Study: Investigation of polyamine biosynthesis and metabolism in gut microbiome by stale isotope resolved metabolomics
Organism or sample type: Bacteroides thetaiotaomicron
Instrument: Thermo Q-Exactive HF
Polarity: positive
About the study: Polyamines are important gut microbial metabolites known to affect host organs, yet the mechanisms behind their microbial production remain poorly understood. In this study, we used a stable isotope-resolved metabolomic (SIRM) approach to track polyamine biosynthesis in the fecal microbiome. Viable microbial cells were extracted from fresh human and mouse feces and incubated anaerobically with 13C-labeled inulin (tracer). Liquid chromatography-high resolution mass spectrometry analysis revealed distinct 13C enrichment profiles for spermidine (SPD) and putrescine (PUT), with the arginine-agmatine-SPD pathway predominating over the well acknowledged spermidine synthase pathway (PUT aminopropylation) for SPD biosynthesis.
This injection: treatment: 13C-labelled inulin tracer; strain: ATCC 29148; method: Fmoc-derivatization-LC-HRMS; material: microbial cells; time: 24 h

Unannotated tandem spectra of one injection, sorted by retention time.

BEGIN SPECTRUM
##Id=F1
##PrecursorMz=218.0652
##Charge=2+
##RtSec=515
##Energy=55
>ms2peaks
56.966 11.8
63.639 2.5
67.225 2.3
68.050 5.7
70.066 10.5
72.938 5.7
84.081 63.2
85.085 7.4
91.055 2.8
94.613 2.5
95.086 2.4
105.034 4.2
114.056 2.6
120.081 5.2
128.002 3.4
129.103 12.0
130.086 13.2
138.995 4.1
140.992 3.4
141.995 25.9
143.996 4.5
146.013 5.0
160.006 7.4
165.070 8.1
166.078 2.3
176.063 3.6
177.070 11.2
178.078 45.3
179.086 100.0
180.089 43.9
183.021 4.8
184.134 2.4
195.081 4.8
203.144 8.6
241.016 5.6
259.027 2.4
END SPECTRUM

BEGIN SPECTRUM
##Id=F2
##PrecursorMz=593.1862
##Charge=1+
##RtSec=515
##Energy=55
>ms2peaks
70.066 2.4
97.008 2.3
104.029 2.1
120.024 4.9
122.003 3.3
122.040 13.1
124.019 5.8
131.040 3.1
132.024 32.6
140.013 4.2
147.035 6.3
149.050 27.8
150.034 2.0
155.040 3.1
165.045 3.1
178.078 48.8
179.086 100.0
180.089 8.3
END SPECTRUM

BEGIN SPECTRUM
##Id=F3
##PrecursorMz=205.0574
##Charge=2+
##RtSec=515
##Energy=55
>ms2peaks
57.071 11.7
65.039 8.7
65.967 6.7
65.996 5.9
68.646 6.5
70.029 5.5
71.489 10.2
72.938 10.9
80.267 6.6
93.070 8.0
104.908 17.9
105.070 24.0
107.241 5.6
113.964 16.0
116.054 5.5
120.045 21.4
120.081 13.4
121.029 20.5
131.974 9.2
132.081 7.8
146.060 7.2
147.914 13.9
149.024 100.0
165.924 6.9
178.078 34.8
179.086 54.9
180.089 13.4
187.149 6.4
190.078 7.2
203.086 6.1
263.394 5.6
272.425 7.5
273.045 10.8
304.862 18.2
304.884 16.2
410.262 6.6
END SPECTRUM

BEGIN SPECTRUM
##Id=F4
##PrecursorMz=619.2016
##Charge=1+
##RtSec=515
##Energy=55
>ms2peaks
70.066 2.6
124.019 6.7
130.044 4.0
140.014 2.1
147.071 11.3
148.055 41.2
157.055 12.0
158.039 44.3
171.071 5.4
173.050 5.8
175.066 12.5
176.050 6.1
178.078 46.4
179.086 100.0
180.089 8.2
181.055 2.9
191.061 3.2
END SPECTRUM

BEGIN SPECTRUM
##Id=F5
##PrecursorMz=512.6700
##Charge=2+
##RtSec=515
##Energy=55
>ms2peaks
114.055 8.0
116.071 4.5
144.033 2.0
154.018 2.4
172.028 3.0
178.078 41.5
179.086 100.0
180.089 14.2
202.496 2.8
223.043 3.4
241.054 25.8
253.054 6.4
255.033 10.0
259.064 6.2
264.070 2.7
271.028 2.4
271.064 7.5
273.043 27.4
274.046 3.0
291.054 6.0
292.101 13.0
293.104 2.1
296.060 2.1
304.102 2.1
306.080 2.8
310.111 3.6
322.111 2.8
324.091 5.9
376.086 2.9
394.096 4.5
END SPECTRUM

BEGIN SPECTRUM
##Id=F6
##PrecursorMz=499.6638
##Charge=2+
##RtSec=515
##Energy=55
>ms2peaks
70.066 4.0
84.081 5.3
91.055 5.2
114.055 2.9
120.081 15.6
121.084 5.0
127.087 2.1
175.087 3.7
176.091 2.2
178.078 36.3
179.086 100.0
180.089 40.6
181.092 2.5
190.003 2.0
241.054 10.1
253.054 4.8
255.033 3.6
259.064 2.3
260.147 2.3
271.064 5.2
273.043 11.1
291.054 2.4
292.101 3.5
END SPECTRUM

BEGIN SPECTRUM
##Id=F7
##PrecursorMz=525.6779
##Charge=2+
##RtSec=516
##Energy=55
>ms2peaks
114.055 11.6
116.071 6.9
144.033 2.4
154.018 3.5
172.028 3.3
178.078 38.4
179.086 100.0
180.089 13.4
202.643 2.8
223.043 5.2
241.054 32.7
242.057 3.8
253.054 7.9
255.033 13.3
259.064 10.1
264.070 3.2
271.028 2.9
271.064 7.0
273.044 37.3
274.047 4.5
291.054 6.7
292.101 14.1
293.105 2.3
296.060 2.7
304.101 2.2
306.081 2.6
310.112 4.2
322.112 3.4
324.091 8.6
376.087 2.1
394.096 4.5
END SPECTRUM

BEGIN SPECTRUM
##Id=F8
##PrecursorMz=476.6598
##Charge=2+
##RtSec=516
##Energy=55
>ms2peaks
70.066 3.0
84.081 2.8
150.091 2.7
178.078 43.9
179.086 100.0
180.089 11.7
241.054 15.1
253.054 4.4
255.033 5.8
255.102 2.3
259.064 4.0
271.064 4.8
273.044 16.1
291.054 3.5
292.101 9.1
306.081 2.2
310.111 2.4
322.111 2.3
324.091 4.7
376.085 3.3
394.097 4.1
END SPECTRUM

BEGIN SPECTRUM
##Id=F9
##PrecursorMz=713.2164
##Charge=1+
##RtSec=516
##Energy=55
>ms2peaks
56.966 6.6
144.033 4.4
154.018 4.9
165.070 5.4
167.049 3.5
172.028 7.6
178.078 5.0
179.086 9.3
223.043 14.8
237.022 3.6
241.054 87.9
242.057 5.6
253.017 2.2
253.054 11.2
255.033 37.2
256.036 2.0
259.064 23.9
264.070 10.1
271.028 10.6
271.064 8.4
273.043 100.0
274.047 6.6
278.049 5.2
282.080 2.8
289.039 2.7
291.054 17.7
292.101 25.4
296.060 11.2
306.080 6.3
310.111 5.7
324.091 12.5
347.107 2.4
END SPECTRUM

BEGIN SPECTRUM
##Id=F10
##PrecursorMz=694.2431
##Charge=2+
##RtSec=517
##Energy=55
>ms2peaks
114.055 11.0
116.071 7.7
144.033 3.1
154.018 3.3
172.028 3.3
178.078 35.7
179.086 100.0
180.089 11.8
223.043 5.2
241.054 30.9
242.057 3.0
253.054 9.6
255.033 11.7
259.064 9.9
264.070 2.4
271.028 3.3
271.064 9.2
273.044 35.0
274.047 4.0
291.054 6.8
292.101 17.9
293.105 2.3
296.059 2.8
304.101 3.3
304.874 2.4
306.080 3.8
310.111 4.6
322.112 5.4
324.091 11.0
376.086 4.6
394.096 9.0
END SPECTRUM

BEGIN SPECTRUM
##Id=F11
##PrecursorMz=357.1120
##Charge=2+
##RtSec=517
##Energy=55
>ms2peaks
55.055 4.5
56.966 2.8
69.071 4.8
70.066 7.1
83.086 2.5
88.076 14.6
102.092 3.4
106.087 5.9
154.018 2.3
172.028 2.2
178.078 67.1
179.086 100.0
180.089 12.2
202.517 4.1
223.043 5.3
241.054 26.0
242.057 3.2
253.054 5.4
255.033 12.6
259.065 6.6
271.028 2.3
271.064 4.2
273.043 29.0
274.046 3.4
291.054 5.7
292.101 9.5
306.081 2.0
310.112 2.6
324.091 6.2
338.342 4.5
394.098 2.8
END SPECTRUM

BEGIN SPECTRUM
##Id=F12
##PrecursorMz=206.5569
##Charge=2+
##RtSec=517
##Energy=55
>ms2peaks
56.799 19.2
61.178 16.3
61.233 20.1
61.237 18.3
63.574 18.8
66.063 15.7
66.073 16.8
66.092 20.1
78.129 14.8
81.070 17.5
95.086 31.5
105.071 21.2
115.964 40.8
116.839 18.9
140.425 15.4
147.911 15.6
148.713 17.7
149.024 17.6
150.027 27.0
157.076 15.6
157.807 18.8
178.078 60.3
179.086 100.0
232.033 17.9
353.597 16.0
END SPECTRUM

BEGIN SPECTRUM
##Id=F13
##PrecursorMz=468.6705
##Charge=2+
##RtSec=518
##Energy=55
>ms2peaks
70.066 6.4
84.081 2.1
128.056 10.8
132.066 2.0
146.066 5.6
178.078 38.6
179.086 100.0
180.089 16.8
203.352 3.0
304.873 2.6
306.134 5.0
308.113 3.2
326.125 2.5
END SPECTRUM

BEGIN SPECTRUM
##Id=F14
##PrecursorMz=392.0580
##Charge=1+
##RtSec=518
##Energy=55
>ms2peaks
68.050 2.5
139.979 7.2
149.023 6.4
165.070 100.0
166.073 4.5
166.079 2.6
178.078 6.8
179.086 16.2
180.089 2.1
181.065 2.8
203.072 3.2
223.021 2.7
239.016 23.8
252.995 5.1
255.011 3.2
268.990 11.0
271.005 9.9
280.042 2.0
287.001 5.6
288.047 6.9
304.870 3.1
308.074 5.6
322.053 4.4
END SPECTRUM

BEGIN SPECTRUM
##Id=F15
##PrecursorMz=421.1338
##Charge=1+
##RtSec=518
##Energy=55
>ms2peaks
148.055 2.0
158.039 18.3
176.050 4.7
178.078 42.4
179.086 100.0
180.089 9.6
299.128 2.4
END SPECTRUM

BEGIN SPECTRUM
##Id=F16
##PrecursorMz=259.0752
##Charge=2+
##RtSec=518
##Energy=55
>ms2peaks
56.966 3.7
57.071 2.2
84.081 3.1
91.055 7.2
99.971 3.4
100.022 3.2
116.017 8.4
117.981 3.9
120.081 3.2
130.066 3.8
135.992 2.4
143.073 13.9
154.907 5.8
165.070 2.1
167.073 2.9
174.037 2.8
178.078 81.6
179.086 100.0
180.089 14.7
182.085 2.1
183.092 4.5
191.086 3.9
200.053 2.7
203.793 6.5
223.043 3.1
241.054 19.2
253.054 7.9
255.033 7.2
264.070 3.2
271.064 6.8
273.043 21.2
291.055 4.6
296.060 3.5
304.863 2.3
304.883 2.7
END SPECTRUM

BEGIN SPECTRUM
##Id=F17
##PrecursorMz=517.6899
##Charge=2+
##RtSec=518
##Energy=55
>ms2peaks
114.055 11.8
116.071 6.0
120.081 2.4
128.056 15.8
143.043 2.1
146.066 7.1
151.072 2.9
156.051 4.6
178.078 34.1
179.086 100.0
180.089 11.7
235.093 2.0
257.066 2.1
306.134 7.9
308.113 7.0
326.124 2.6
END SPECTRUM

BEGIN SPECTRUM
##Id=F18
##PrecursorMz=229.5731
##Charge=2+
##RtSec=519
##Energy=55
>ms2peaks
56.966 9.3
70.066 5.7
136.007 3.7
154.018 25.9
172.028 32.1
177.034 3.9
178.078 31.2
179.086 100.0
180.089 14.3
188.023 4.2
190.039 16.9
195.044 4.3
208.049 6.0
213.055 2.9
273.043 2.4
END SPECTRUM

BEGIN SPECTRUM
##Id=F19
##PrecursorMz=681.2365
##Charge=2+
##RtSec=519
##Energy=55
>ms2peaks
114.055 8.0
116.071 4.2
154.017 2.2
172.028 3.0
178.078 39.8
179.086 100.0
180.089 10.9
223.044 2.8
241.054 18.8
242.057 2.3
253.054 7.2
255.033 7.4
259.064 5.8
264.069 2.2
271.028 2.2
271.064 5.3
273.044 23.3
274.047 2.1
291.055 5.7
292.101 10.9
296.060 2.3
306.080 2.0
310.112 3.2
322.111 2.2
324.091 6.9
376.086 2.5
394.097 5.8
END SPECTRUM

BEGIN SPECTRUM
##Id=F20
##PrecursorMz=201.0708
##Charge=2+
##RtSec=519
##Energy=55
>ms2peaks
68.050 2.5
70.066 5.4
99.045 3.5
128.056 15.2
138.040 5.2
146.066 10.1
151.072 2.3
156.051 25.8
157.052 3.2
160.055 2.1
172.046 11.8
174.062 3.0
178.078 52.3
179.086 100.0
180.089 13.0
190.056 7.7
205.036 2.4
END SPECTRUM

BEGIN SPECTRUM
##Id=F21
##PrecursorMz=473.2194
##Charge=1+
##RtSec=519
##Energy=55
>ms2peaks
110.072 7.2
154.908 2.1
178.078 61.9
179.086 100.0
180.089 6.7
320.986 4.8
END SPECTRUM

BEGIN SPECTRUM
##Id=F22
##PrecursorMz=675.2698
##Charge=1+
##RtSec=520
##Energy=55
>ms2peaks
70.066 14.1
114.055 5.8
116.071 2.1
134.039 2.2
148.055 2.7
158.039 3.8
178.078 50.6
179.086 100.0
180.089 14.8
273.043 2.3
337.195 4.0
END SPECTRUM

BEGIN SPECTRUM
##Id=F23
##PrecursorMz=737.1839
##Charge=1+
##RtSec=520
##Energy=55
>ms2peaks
70.066 9.3
132.987 7.6
133.995 3.8
149.989 3.1
165.070 100.0
166.074 5.4
177.984 5.9
178.078 10.0
179.086 17.3
180.000 4.6
298.057 22.6
339.084 3.0
END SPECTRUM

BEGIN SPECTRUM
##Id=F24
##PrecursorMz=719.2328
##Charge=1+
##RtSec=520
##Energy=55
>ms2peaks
70.066 61.6
98.061 3.0
114.056 2.7
148.055 4.2
150.051 5.1
158.040 7.7
160.035 13.0
160.055 2.2
165.070 2.8
176.050 2.2
178.046 16.2
178.078 57.5
179.086 100.0
180.089 11.0
196.056 5.9
211.050 9.2
241.054 2.2
245.047 3.2
246.050 2.0
247.104 2.8
270.986 3.4
273.044 3.6
277.037 4.0
278.040 2.7
288.997 8.6
302.976 4.9
320.987 3.7
END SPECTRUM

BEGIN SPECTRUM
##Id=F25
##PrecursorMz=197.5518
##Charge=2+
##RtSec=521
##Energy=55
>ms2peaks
56.966 11.7
68.050 2.4
70.066 8.8
124.007 2.6
136.007 5.0
141.070 3.0
141.995 5.7
152.062 8.7
153.070 18.4
154.018 21.9
154.074 3.0
172.028 31.0
177.034 3.1
178.078 62.6
179.086 100.0
180.089 18.2
188.023 2.9
190.039 9.2
195.045 3.8
208.049 3.0
END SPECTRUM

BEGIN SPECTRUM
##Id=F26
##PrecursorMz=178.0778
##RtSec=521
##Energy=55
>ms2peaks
152.062 0.5
176.062 0.6
178.077 100.0
END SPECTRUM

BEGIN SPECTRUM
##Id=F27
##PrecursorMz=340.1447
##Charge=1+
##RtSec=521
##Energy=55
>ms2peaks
70.066 37.2
71.069 13.7
100.076 2.9
114.055 14.1
115.059 5.2
116.071 2.5
178.078 36.9
179.081 37.5
179.086 43.4
180.089 100.0
181.092 17.2
END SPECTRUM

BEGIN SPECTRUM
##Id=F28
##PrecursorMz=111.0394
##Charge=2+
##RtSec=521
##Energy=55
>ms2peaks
55.055 80.5
67.055 38.1
68.727 38.8
68.812 32.5
69.071 33.1
69.820 37.6
70.943 63.7
71.520 45.3
71.596 36.0
80.886 38.6
84.082 55.2
87.526 48.1
88.796 38.4
93.071 44.0
97.580 37.8
98.864 41.7
105.537 54.1
117.602 39.5
206.723 100.0
218.244 35.6
END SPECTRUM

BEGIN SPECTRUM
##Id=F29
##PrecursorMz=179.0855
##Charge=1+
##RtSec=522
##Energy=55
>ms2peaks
177.070 3.3
179.086 100.0
END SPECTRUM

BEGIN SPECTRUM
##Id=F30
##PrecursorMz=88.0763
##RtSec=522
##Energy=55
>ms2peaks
61.065 0.6
70.066 0.9
88.076 100.0
END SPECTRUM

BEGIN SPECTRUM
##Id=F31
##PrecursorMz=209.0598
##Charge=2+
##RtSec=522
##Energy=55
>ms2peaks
56.966 12.0
70.066 5.5
84.960 2.2
124.007 3.3
136.007 8.4
152.062 2.4
153.070 8.1
154.018 37.9
172.028 32.2
177.034 2.4
178.078 52.8
179.086 100.0
180.089 16.0
181.065 30.8
188.023 3.7
190.039 14.1
195.044 2.2
206.034 2.5
209.060 3.2
241.054 2.1
273.044 2.4
END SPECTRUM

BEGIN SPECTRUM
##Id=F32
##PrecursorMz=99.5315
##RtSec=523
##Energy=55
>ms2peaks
56.050 6.3
58.030 100.0
66.088 4.0
66.091 4.4
69.034 51.5
70.066 3.6
71.050 6.6
72.045 5.4
82.066 18.0
END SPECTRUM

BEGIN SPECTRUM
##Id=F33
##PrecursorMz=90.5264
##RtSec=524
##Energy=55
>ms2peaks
56.966 46.7
58.896 52.9
58.913 38.8
58.969 42.4
65.039 100.0
66.015 41.5
66.029 46.7
66.050 44.6
72.082 56.8
72.938 67.9
87.005 61.7
END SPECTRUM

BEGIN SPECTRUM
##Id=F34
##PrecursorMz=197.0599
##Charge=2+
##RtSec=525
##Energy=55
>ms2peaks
56.966 4.4
70.066 3.5
141.070 4.2
141.995 4.3
152.062 38.7
153.070 100.0
154.018 10.2
154.073 7.4
160.006 2.1
169.065 9.0
172.028 12.1
178.078 29.1
179.073 15.0
179.086 54.1
180.076 5.9
180.089 4.1
190.039 3.7
197.060 94.1
END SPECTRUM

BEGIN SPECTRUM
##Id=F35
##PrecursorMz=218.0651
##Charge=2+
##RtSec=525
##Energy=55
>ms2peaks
64.008 5.8
66.260 6.4
68.142 6.0
69.800 6.8
70.066 14.2
71.735 8.7
71.753 6.3
72.938 7.1
77.973 7.3
88.948 6.3
99.236 6.9
105.181 6.1
116.581 6.4
118.792 6.2
141.995 31.0
155.637 6.0
160.006 17.0
165.071 10.7
178.078 52.3
179.086 100.0
180.089 39.6
203.113 36.9
274.976 8.2
304.869 28.9
376.359 7.2
416.414 5.9
END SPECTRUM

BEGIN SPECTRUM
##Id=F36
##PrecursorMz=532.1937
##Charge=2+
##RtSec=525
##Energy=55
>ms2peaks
84.081 5.6
114.055 3.7
129.103 2.4
130.087 2.3
154.018 5.5
172.028 8.3
178.078 45.0
179.086 100.0
180.089 12.2
185.060 2.2
188.024 2.1
190.039 13.0
202.765 2.8
208.049 5.3
213.055 4.7
241.054 10.9
253.054 3.4
255.033 3.8
259.065 2.7
271.064 3.0
273.044 11.4
282.113 2.3
291.054 2.4
292.101 6.1
324.091 3.4
326.103 5.8
338.107 3.5
394.096 2.2
END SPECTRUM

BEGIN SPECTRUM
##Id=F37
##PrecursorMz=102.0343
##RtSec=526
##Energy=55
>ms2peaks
55.055 2.3
58.030 7.8
58.066 5.3
59.033 5.9
60.987 6.4
69.034 2.5
70.038 5.6
74.097 4.0
78.998 23.0
83.069 2.8
97.008 100.0
99.064 2.3
END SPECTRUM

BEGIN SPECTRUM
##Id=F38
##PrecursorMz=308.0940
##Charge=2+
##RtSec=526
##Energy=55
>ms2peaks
56.966 8.0
74.024 4.8
84.081 3.8
130.086 2.7
153.070 2.6
154.018 7.2
165.070 6.8
167.085 2.5
172.028 8.7
177.070 2.0
178.078 67.1
179.086 100.0
180.089 11.1
188.024 2.1
190.039 15.3
197.060 4.5
208.050 5.5
223.043 2.7
241.054 14.3
242.058 2.2
253.053 2.2
255.033 5.1
259.065 5.7
273.044 15.5
274.047 2.0
275.086 2.2
291.054 4.4
292.102 4.5
304.859 2.7
304.880 5.6
324.092 2.9
END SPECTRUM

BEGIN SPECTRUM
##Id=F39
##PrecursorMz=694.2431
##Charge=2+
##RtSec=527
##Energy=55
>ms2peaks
114.055 13.0
116.071 9.0
126.023 2.0
144.033 3.3
154.018 3.3
172.028 2.5
178.078 35.4
179.086 100.0
180.089 9.7
203.517 3.2
223.043 6.4
241.054 31.4
242.058 2.4
253.054 9.0
255.033 15.5
259.065 9.0
271.029 3.3
271.064 10.1
273.044 37.3
274.047 4.1
291.054 7.2
292.101 18.4
304.101 3.1
306.080 4.5
310.112 6.0
322.111 5.7
324.091 10.6
376.086 5.5
394.096 11.0
END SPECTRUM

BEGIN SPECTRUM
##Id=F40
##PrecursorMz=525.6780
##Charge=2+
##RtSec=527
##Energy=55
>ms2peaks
114.055 14.3
116.071 8.4
144.033 2.4
154.018 2.9
172.028 2.6
178.078 39.4
179.086 100.0
180.089 10.9
223.043 8.1
241.054 35.4
242.057 3.8
253.054 9.2
255.033 15.9
256.037 2.1
259.064 10.5
264.070 2.9
271.028 3.2
271.064 9.6
273.044 36.8
274.047 2.9
291.054 6.3
292.101 18.8
293.105 2.1
296.060 2.7
304.102 2.5
304.867 4.7
306.080 3.6
310.111 4.6
322.112 3.0
324.091 9.5
376.086 3.6
394.097 4.3
END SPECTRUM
